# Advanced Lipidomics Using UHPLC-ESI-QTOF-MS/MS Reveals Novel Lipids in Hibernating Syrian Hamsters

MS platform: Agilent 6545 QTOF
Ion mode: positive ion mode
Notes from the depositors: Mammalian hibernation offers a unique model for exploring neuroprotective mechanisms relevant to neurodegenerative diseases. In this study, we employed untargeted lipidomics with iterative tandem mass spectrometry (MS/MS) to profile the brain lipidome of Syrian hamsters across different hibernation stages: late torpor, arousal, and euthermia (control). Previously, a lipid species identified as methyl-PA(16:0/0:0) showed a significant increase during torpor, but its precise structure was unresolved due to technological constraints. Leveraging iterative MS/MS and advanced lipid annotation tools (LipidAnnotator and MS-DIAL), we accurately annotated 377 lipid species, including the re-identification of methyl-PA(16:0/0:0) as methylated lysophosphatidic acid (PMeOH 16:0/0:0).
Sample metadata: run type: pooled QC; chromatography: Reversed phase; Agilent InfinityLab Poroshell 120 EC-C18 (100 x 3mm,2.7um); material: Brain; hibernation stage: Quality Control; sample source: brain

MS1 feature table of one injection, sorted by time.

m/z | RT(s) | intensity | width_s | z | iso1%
829.725 | 875 | 5.7e3 | 8 | 1 | 52
845.699 | 875 | 4.7e3 | 10 | 1 | 64
871.715 | 875 | 1.8e3 | 10 | 1 | 69
338.255 | 875 | 8.6e2 | 80 | - | -
405.368 | 876 | 1.2e3 | 348 | - | -
171.156 | 878 | 2.0e3 | 368 | - | -
431.392 | 878 | 1.7e3 | 386 | - | -
479.405 | 878 | 1.2e3 | 342 | - | -
809.770 | 878 | 9.9e2 | 7 | - | -
716.551 | 878 | 7.7e2 | 287 | - | -
469.393 | 880 | 1.5e3 | 422 | - | -
452.993 | 880 | 1.0e3 | 311 | - | -
133.086 | 880 | 8.6e2 | 274 | - | -
533.442 | 881 | 8.7e2 | 324 | - | -
779.760 | 882 | 9.9e2 | 17 | - | -
443.345 | 884 | 1.0e3 | 284 | - | -
934.923 | 884 | 8.1e2 | 7 | - | -
839.788 | 887 | 1.9e3 | 18 | - | -
934.893 | 887 | 1.2e3 | 8 | 1 | 80
844.744 | 888 | 9.3e2 | 16 | - | -
1009.875 | 888 | 9.3e2 | 23 | - | -
199.187 | 888 | 8.6e2 | 144 | - | -
131.006 | 889 | 1.9e3 | 334 | - | -
363.311 | 890 | 1.1e3 | 333 | - | -
153.139 | 891 | 5.0e3 | 370 | - | -
905.827 | 891 | 2.7e3 | 18 | 1 | 59
931.843 | 891 | 1.5e3 | 18 | 1 | 58
843.741 | 891 | 1.3e3 | 18 | - | -
428.375 | 891 | 1.1e3 | 326 | - | -
370.991 | 891 | 9.8e2 | 282 | - | -
864.798 | 891 | 9.3e2 | 24 | - | -
838.784 | 892 | 3.0e3 | 19 | - | -
185.168 | 892 | 9.6e2 | 270 | - | -
226.989 | 893 | 1.3e3 | 11 | - | -
859.715 | 894 | 1.5e3 | 18 | 1 | 57
392.990 | 894 | 9.3e2 | 77 | - | -
823.784 | 897 | 1.3e3 | 7 | 1 | 55
216.959 | 897 | 1.1e3 | 206 | - | -
343.296 | 898 | 1.8e3 | 363 | 1 | 31
377.330 | 898 | 1.5e3 | 444 | - | -
